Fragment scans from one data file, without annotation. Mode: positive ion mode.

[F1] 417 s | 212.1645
strong (>30%): 212.1646

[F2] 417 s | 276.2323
strong (>30%): 276.2323

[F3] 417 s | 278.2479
strong (>30%): 278.2480

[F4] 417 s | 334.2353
strong (>30%): 334.2353

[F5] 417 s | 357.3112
strong (>30%): 357.3112

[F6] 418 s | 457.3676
strong (>30%): 457.3675

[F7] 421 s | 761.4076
strong (>30%): 761.4083

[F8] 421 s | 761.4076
strong (>30%): 761.4012 105.0702 81.0704 644.8978
medium (5-30%): 319.2578 615.9542 458.1010 175.8062 58.9449 86.1123 252.2690 168.9059

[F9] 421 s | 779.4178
strong (>30%): 779.4189

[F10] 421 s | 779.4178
strong (>30%): 779.4122 693.3480 74.1001 653.0941 173.1931 124.9957 59.0611

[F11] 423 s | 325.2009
strong (>30%): 325.2009

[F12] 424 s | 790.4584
strong (>30%): 790.4586

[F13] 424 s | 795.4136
strong (>30%): 795.4135

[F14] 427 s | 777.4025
strong (>30%): 777.4029

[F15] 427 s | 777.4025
strong (>30%): 777.3964 301.0887 74.0915 334.2223 82.1188 124.8694 274.8979 67.9633 177.8133

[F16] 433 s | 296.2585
strong (>30%): 296.2584

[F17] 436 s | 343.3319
strong (>30%): 343.3318

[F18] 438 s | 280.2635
strong (>30%): 280.2635

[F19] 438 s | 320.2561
strong (>30%): 320.2560

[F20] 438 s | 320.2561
strong (>30%): 320.2559
weak (<5%): 74.0914

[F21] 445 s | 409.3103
strong (>30%): 409.3104

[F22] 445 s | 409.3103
strong (>30%): 409.3073 83.0861 107.0860 119.0859 175.1486 177.1640 201.1637 95.0861 121.1015 163.1482 135.1170 189.1640 159.1165
medium (5-30%): 81.0705

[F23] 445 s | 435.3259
strong (>30%): 435.3260

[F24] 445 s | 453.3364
strong (>30%): 453.3365

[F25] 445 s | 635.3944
strong (>30%): 635.3944

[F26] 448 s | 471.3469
strong (>30%): 471.3470

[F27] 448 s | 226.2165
strong (>30%): 226.2166

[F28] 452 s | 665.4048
strong (>30%): 665.4049

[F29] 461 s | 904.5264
strong (>30%): 904.5263

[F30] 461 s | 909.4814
strong (>30%): 909.4814
